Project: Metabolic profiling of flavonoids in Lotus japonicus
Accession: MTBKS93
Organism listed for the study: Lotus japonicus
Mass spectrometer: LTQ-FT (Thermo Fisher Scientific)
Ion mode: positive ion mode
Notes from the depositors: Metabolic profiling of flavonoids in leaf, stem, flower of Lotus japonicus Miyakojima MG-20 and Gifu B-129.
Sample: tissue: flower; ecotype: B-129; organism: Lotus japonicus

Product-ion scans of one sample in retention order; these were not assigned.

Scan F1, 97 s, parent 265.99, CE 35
249.07(999)

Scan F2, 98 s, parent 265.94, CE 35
249.06(999)

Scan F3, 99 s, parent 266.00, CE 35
249.09(999)

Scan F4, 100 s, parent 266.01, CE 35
249.06(999)

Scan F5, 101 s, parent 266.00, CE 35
249.09(999)

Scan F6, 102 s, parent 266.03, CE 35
249.15(999)

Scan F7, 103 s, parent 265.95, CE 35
249.04(999)

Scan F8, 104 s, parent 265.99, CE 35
249.10(999)

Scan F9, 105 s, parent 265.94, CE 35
249.02(999)

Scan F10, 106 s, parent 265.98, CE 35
249.00(999)

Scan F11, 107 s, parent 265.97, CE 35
249.09(999)

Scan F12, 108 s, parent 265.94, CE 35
249.10(999)

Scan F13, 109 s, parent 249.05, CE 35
101.05(61); 114.96(325); 116.99(125);
173.00(999); 174.17(37); 175.05(70);
230.97(48)

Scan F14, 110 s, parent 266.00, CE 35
249.08(999)

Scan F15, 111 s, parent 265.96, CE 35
249.06(999)

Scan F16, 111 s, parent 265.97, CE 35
249.14(999)

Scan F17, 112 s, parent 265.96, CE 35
249.05(999)

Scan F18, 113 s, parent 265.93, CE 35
249.08(999)

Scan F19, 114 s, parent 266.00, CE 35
249.03(999)

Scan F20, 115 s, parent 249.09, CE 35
101.01(61); 114.96(339); 117.02(129);
173.02(999); 174.15(35); 175.10(57);
231.09(50)

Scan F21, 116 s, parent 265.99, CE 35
249.08(999)

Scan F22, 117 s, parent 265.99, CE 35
249.03(999)

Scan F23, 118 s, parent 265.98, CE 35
249.09(999)

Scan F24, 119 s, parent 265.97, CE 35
249.03(999)

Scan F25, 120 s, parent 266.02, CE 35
249.02(999)

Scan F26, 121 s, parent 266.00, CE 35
249.10(999)

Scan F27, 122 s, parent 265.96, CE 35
249.06(999)

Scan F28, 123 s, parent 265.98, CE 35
249.06(999)

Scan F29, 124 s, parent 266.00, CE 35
249.03(999)

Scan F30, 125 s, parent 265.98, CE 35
249.02(999)
